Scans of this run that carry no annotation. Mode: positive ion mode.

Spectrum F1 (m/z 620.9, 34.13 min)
256.8 3
258.8 3
382.9 2
384.9 12
386.9 9
444.8 3
492.9 33
494.7 46
500.8 25
502.7 68
504.8 26
552.8 100
560.9 7
562.3 5
563.0 11
593.1 4
602.7 3
620.7 12

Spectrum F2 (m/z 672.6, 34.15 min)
428.9 3
430.7 6
438.6 4
440.9 6
488.8 5
498.9 9
544.7 8
546.7 54
554.8 29
556.8 97
604.7 100
612.8 2
614.7 19
629.3 2
643.0 63
643.8 11
654.6 3
658.9 2

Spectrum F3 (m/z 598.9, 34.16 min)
273.3 14
315.2 19
424.3 30
430.9 27
448.6 25
472.8 57
473.4 52
479.1 28
482.8 52
526.5 44
531.0 57
541.9 21
553.5 59
555.4 65
564.6 37
570.2 27
581.7 28
598.7 100

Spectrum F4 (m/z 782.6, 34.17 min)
432.9 4
490.9 3
546.6 5
548.8 18
550.8 9
604.9 2
606.7 5
608.7 4
657.9 2
662.8 7
664.8 69
666.6 100
714.6 3
722.6 10
724.5 34
753.0 3
759.6 4
765.9 2

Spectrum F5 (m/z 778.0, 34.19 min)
430.6 3
494.8 32
544.8 8
546.9 6
604.8 8
635.9 72
636.8 8
650.0 3
655.8 5
660.8 29
662.6 100
705.4 4
719.9 6
720.7 24
748.8 6
758.3 17
763.4 3
777.8 66

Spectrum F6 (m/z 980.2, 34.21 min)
605.0 79
746.0 61
784.7 29
786.7 100
792.8 18
794.7 50
796.7 24
832.2 48
846.5 20
867.0 23
875.8 20
905.6 26
906.5 20
940.6 19
948.3 32
950.0 20
961.1 68
969.7 19

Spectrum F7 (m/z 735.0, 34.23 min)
479.3 4
490.8 7
500.7 11
502.8 7
548.9 6
592.2 5
606.6 22
608.8 55
614.8 6
616.8 48
618.7 63
661.9 4
666.6 100
674.7 7
676.7 17
705.3 4
706.3 4
734.8 17

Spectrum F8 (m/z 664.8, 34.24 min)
317.0 4
428.9 3
430.8 28
432.9 17
501.0 3
502.7 4
545.0 12
546.9 71
548.8 100
552.4 7
564.5 6
596.7 7
605.0 7
606.9 39
608.6 4
644.8 10
650.5 20
664.8 33

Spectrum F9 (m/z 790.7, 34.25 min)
430.9 3
440.7 2
546.7 8
548.8 5
556.8 5
558.9 5
605.0 2
606.6 9
616.8 2
662.2 3
662.9 7
664.7 53
672.8 31
674.7 64
722.7 100
730.8 11
732.6 30
790.7 2

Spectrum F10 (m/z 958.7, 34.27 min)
583.0 42
676.0 28
723.8 29
724.8 39
780.7 69
782.7 100
784.7 90
830.7 29
842.3 22
846.6 32
847.7 36
859.2 55
884.7 99
885.5 73
900.8 32
916.5 51
919.7 18
944.1 34

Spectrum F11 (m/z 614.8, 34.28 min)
255.0 3
256.8 5
264.9 3
371.1 4
372.9 3
381.0 19
383.0 14
430.7 3
438.7 3
486.8 6
488.8 82
496.9 39
498.2 4
498.9 100
546.7 92
554.9 3
556.7 18
600.2 3

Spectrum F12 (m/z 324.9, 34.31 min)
173.1 1
196.8 2
198.9 8
206.9 97
208.9 100
256.9 76

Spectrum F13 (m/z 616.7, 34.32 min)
254.9 2
257.0 3
372.9 3
374.9 3
381.0 3
383.0 11
384.9 8
406.5 1
432.9 3
488.8 20
490.8 81
496.9 3
498.8 53
500.9 85
548.7 100
556.8 3
558.9 14
616.4 2

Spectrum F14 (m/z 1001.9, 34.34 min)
626.6 66
717.2 14
719.1 23
725.1 20
767.9 100
768.6 26
791.2 15
856.0 32
860.1 38
873.6 18
875.5 23
878.5 19
902.3 61
928.7 34
944.2 36
958.1 21
959.3 15
982.3 32

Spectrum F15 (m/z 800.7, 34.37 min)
516.7 44
517.6 6
556.6 6
606.6 4
658.2 54
659.3 5
664.8 5
672.7 12
674.8 26
682.7 15
684.7 24
705.6 4
732.8 100
742.8 26
757.2 5
771.2 4
772.0 4
789.3 4

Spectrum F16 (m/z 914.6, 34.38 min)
658.8 6
706.2 8
758.0 7
778.7 17
786.6 10
788.7 23
840.0 12
840.9 100
846.5 13
851.2 5
855.9 14
859.4 15
871.1 6
875.4 5
884.3 11
891.6 7
895.0 9
914.3 44

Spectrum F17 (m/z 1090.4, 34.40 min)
780.7 4
954.6 3
962.4 3
964.6 3
974.3 3
980.2 100
981.0 23
988.6 2
991.0 3
1003.5 2
1016.4 3
1021.9 3
1022.5 15
1031.8 2
1058.7 2
1061.6 4
1067.3 3
1070.9 3

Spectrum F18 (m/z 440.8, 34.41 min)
207.0 37
208.9 24
255.0 1
256.9 3
312.9 2
315.0 11
323.0 16
324.8 24
372.9 100
380.8 5
382.8 23

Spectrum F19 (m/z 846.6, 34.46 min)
455.5 11
561.0 16
563.2 12
652.5 40
659.0 11
703.5 13
717.6 33
730.6 19
746.2 64
760.8 13
771.7 22
784.2 14
790.9 16
806.4 41
818.0 12
826.6 100
827.5 36
834.9 14

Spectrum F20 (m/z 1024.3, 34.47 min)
648.9 23
777.3 10
780.8 61
782.8 87
789.9 25
790.6 48
792.6 26
876.0 9
876.8 10
896.0 10
909.8 12
956.5 100
969.0 16
980.1 11
994.2 29
995.2 17
1003.8 12
1012.1 14

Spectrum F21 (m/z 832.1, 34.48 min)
543.6 57
597.9 49
665.1 70
693.5 38
706.2 39
714.7 54
727.5 70
731.5 59
744.6 50
746.5 78
764.0 46
771.8 83
774.0 83
785.9 48
796.2 38
812.7 51
816.7 100
817.6 79

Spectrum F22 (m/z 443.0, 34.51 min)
198.9 2
206.9 19
208.9 34
210.9 4
256.9 3
258.8 2
315.0 7
316.8 14
322.9 2
324.9 23
326.9 21
374.8 100
382.8 9
385.0 29
397.8 1

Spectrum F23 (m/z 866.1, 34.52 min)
582.8 100
583.6 7
687.0 1
723.7 46
724.5 57
755.1 1
765.7 2
787.5 1
826.3 1
846.4 18
847.0 35
851.9 2
865.9 13

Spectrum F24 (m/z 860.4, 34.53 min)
572.7 5
575.5 5
606.5 11
627.1 4
666.5 28
734.0 12
734.7 25
742.8 8
746.2 5
760.5 24
761.2 8
766.6 5
774.6 7
792.7 16
796.9 5
802.6 11
831.7 26
840.9 100

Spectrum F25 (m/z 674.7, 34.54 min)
375.1 3
428.8 2
430.8 2
433.0 5
438.7 2
440.9 6
442.8 4
488.9 3
490.8 6
500.6 4
546.8 14
548.7 54
556.7 39
558.8 73
606.7 100
614.8 2
616.6 16
644.7 2

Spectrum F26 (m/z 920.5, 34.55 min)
344.3 1
782.8 2
784.7 15
786.9 2
792.6 3
794.6 6
809.3 1
844.1 2
845.3 1
846.7 100
847.4 84
861.9 3
881.1 2
881.9 3
884.3 1
900.8 10
901.6 2
908.2 2

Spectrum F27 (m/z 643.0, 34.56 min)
349.1 21
372.7 18
391.0 16
397.2 15
399.1 17
400.5 13
441.3 20
507.5 12
516.6 51
527.2 17
534.7 45
554.7 24
574.9 100
612.0 26
614.0 14
624.6 10
639.5 21
642.7 95

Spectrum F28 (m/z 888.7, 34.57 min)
491.0 2
604.9 100
605.7 39
649.2 1
709.3 3
746.2 100
747.1 22
760.8 2
772.8 2
811.1 2
830.1 2
838.1 3
849.6 2
859.5 2
865.8 7
868.7 2
871.2 2
873.4 2

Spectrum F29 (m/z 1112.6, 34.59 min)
670.7 2
782.5 2
788.5 2
927.0 2
961.7 2
967.9 2
976.6 6
984.7 1
986.8 3
1002.1 100
1003.0 53
1006.5 2
1044.5 10
1049.9 3
1054.0 11
1073.4 2
1092.9 5
1093.6 2

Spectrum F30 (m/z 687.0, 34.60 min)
443.0 4
501.0 4
550.7 11
558.7 22
560.7 53
566.9 7
568.8 30
570.9 37
609.4 5
612.4 4
618.8 100
626.8 3
628.6 9
643.3 4
672.5 8
674.7 6
677.7 5
686.6 4

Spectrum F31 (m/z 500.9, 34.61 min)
198.9 2
254.8 3
256.9 10
258.9 8
264.8 3
266.7 11
372.8 19
374.8 51
380.8 12
382.8 96
384.9 100
385.6 2
432.9 100
440.9 4
442.3 2
443.0 16
464.6 2
500.9 6

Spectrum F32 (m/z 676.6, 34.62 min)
433.0 8
434.8 3
440.9 5
442.9 8
444.5 2
490.7 2
492.8 3
500.6 2
548.8 25
550.8 47
556.7 7
558.8 63
560.9 42
608.7 100
616.7 3
618.8 25
653.5 2
665.6 6

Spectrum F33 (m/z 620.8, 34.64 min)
256.9 4
258.9 3
378.4 4
379.0 3
384.9 21
386.8 5
388.9 6
434.9 4
492.8 56
494.7 62
500.7 26
502.9 92
504.9 44
552.7 100
560.8 19
562.8 16
575.4 5
620.6 20

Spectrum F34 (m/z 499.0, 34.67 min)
197.0 2
254.9 5
256.9 7
264.9 5
266.9 6
370.9 5
372.7 40
380.9 36
382.8 100
430.8 63
431.5 2
439.0 2
440.8 8
480.2 2

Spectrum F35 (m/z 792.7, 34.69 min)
431.0 2
490.7 3
548.6 7
550.8 4
556.8 5
558.9 5
606.7 4
608.7 8
664.6 21
666.7 46
672.8 2
674.7 40
676.6 44
724.8 100
732.8 14
734.7 31
772.9 4
773.7 2

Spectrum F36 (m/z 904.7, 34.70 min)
673.3 4
715.0 5
755.3 8
776.7 11
778.6 55
786.3 11
788.7 12
805.1 6
831.8 100
832.6 12
845.1 8
846.8 20
849.4 7
862.3 12
865.6 10
875.9 5
884.9 28
885.8 7

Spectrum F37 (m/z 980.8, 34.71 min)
604.9 13
746.0 24
746.8 27
776.9 10
784.7 57
786.6 100
791.9 13
792.8 10
794.7 72
796.5 60
802.9 11
806.9 9
832.6 8
844.4 16
888.6 15
906.3 28
907.5 20
917.4 12

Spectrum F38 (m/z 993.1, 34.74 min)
582.9 14
788.7 32
795.1 13
796.7 17
798.7 66
806.9 14
808.8 23
843.0 91
846.8 32
903.2 19
919.1 39
924.5 25
951.2 12
953.9 17
963.1 48
970.3 16
973.3 100
974.1 33

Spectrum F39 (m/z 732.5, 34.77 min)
382.9 2
430.9 3
488.8 3
491.0 7
498.8 7
500.9 6
548.8 7
556.8 5
604.8 20
606.7 70
612.8 5
614.8 29
616.8 77
664.8 100
672.8 2
674.7 19
694.3 2
714.6 2

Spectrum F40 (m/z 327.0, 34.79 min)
186.4 2
198.7 3
200.9 3
206.9 23
208.9 100
210.9 32
258.8 69

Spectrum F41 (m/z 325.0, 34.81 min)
198.7 6
206.7 100
208.9 98
256.8 94
267.0 1

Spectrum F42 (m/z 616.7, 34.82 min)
255.0 2
256.8 3
258.9 3
372.8 2
380.8 6
383.1 14
384.9 6
430.7 3
432.9 5
440.9 3
488.8 20
490.8 74
496.9 2
498.8 60
500.9 83
548.8 100
556.7 6
558.7 19

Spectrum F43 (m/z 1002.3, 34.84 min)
627.0 77
628.0 30
645.5 14
768.1 100
769.0 32
808.6 84
859.9 35
902.4 37
903.1 48
923.7 23
928.8 35
939.6 30
943.1 17
958.4 14
963.4 31
972.0 26
984.6 37
988.1 31

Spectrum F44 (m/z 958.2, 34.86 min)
582.6 33
583.2 27
723.7 42
724.4 31
764.5 31
780.6 45
782.7 100
784.9 60
840.8 24
843.9 21
858.7 29
861.6 25
884.6 84
885.4 21
899.9 39
903.0 23
940.0 28
958.3 22

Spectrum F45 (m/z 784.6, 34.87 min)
432.9 4
434.9 4
542.9 1
548.9 11
550.9 10
552.7 10
608.6 9
610.8 2
664.8 10
666.6 83
668.8 100
713.0 2
716.7 5
724.6 21
726.7 43
729.6 3
765.2 4
769.2 4

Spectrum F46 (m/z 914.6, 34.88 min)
629.7 9
657.9 14
691.5 6
708.7 7
778.8 26
786.6 27
788.6 62
796.7 10
798.6 18
840.4 32
841.2 100
852.8 8
854.9 11
872.0 9
875.8 29
885.9 7
895.6 5
914.4 41

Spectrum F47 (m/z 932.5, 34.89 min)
507.4 3
648.6 99
649.4 100
650.6 3
782.2 2
789.7 66
790.5 83
794.4 2
806.6 4
815.5 2
837.9 5
876.9 3
887.7 3
892.2 2
902.9 3
909.7 3
912.1 3
932.1 9

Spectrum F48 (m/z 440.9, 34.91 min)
196.9 1
206.9 36
208.9 19
254.8 1
256.8 2
312.8 2
314.8 15
322.8 10
324.9 22
372.8 100
381.0 2
382.8 24

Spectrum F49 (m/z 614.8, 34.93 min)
255.0 3
256.7 3
264.9 2
370.9 2
372.9 7
381.0 8
382.9 11
430.9 4
486.9 13
488.7 84
494.8 1
496.8 23
498.8 100
546.9 92
556.6 27
569.7 1
578.9 3
584.2 2

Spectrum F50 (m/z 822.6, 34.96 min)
523.4 1
538.9 70
539.5 20
540.2 5
589.6 2
660.9 3
678.3 2
680.0 100
680.8 34
696.8 2
706.7 3
735.2 6
753.9 2
754.9 15
764.7 3
793.0 6
802.5 20
803.6 4

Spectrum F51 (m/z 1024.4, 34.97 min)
648.8 30
780.6 27
782.8 57
788.8 10
790.1 21
790.8 28
792.7 22
910.2 6
923.9 8
945.4 7
956.5 100
977.5 5
978.4 10
980.7 5
989.1 5
994.0 11
995.2 10
1012.0 6

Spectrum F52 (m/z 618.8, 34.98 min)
372.9 2
374.9 5
380.9 3
382.9 11
384.9 8
386.7 4
433.0 3
434.9 3
490.9 26
492.8 57
498.8 12
500.8 70
502.8 59
550.7 100
558.6 6
560.9 18
573.6 3
618.8 6

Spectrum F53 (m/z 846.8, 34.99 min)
547.6 26
652.2 66
662.9 18
704.1 23
705.4 41
706.7 20
720.6 20
728.7 43
730.7 29
733.0 31
746.4 100
773.4 20
778.8 19
788.7 25
802.5 18
826.9 43
831.9 18
847.1 15

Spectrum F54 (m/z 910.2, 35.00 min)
626.7 100
627.4 51
768.1 88
768.8 8
817.3 5
832.1 3
837.0 6
852.2 1
871.2 1
873.9 1
880.0 2
881.6 3
887.7 1
890.2 6
891.1 2
909.9 3

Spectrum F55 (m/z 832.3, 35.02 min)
455.4 22
456.8 100
627.8 23
700.0 22
702.3 27
714.8 30
737.7 29
756.3 59
763.8 25
771.9 22
773.6 38
774.3 53
790.0 40
790.9 26
802.7 44
803.4 34
813.8 37
817.9 26

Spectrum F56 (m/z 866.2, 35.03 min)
441.6 2
582.7 100
583.7 10
589.7 1
614.7 1
724.0 92
724.9 12
740.9 1
748.0 1
808.4 1
818.7 3
836.6 1
846.6 42
847.3 12
852.0 5
865.9 10

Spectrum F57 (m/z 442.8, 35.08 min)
198.9 2
206.9 24
209.0 32
210.9 2
257.0 3
258.8 2
267.2 1
314.9 4
317.0 10
322.9 2
324.9 23
326.8 17
374.9 100
382.8 9
384.8 22
385.5 8

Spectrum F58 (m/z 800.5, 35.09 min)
516.5 25
517.3 34
556.9 4
606.6 6
616.7 5
658.1 58
658.8 12
664.7 13
672.8 5
674.7 35
680.9 6
682.6 20
684.6 34
732.8 100
740.8 8
742.7 26
781.5 7
790.7 7

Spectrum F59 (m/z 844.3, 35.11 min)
345.1 2
505.6 1
560.7 100
561.7 7
629.6 1
672.7 1
701.9 88
702.9 10
718.9 3
749.7 2
784.0 2
784.7 1
806.7 1
814.2 1
816.3 1
826.0 2
829.4 3
833.2 1

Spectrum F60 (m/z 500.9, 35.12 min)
198.8 2
254.9 2
256.9 7
258.9 4
265.0 7
266.8 10
268.9 4
372.8 15
374.9 53
380.9 8
382.8 100
384.8 87
432.8 96
440.8 5
442.7 11
443.5 4
483.1 2
500.7 4

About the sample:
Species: Actaea racemosa
MS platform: LTQ XL
Material: seed extract
Project: Analysis of botanicals and botanical supplements by LC-MS/MS-based molecular networking: approaches for annotating plant metabolites and authentication
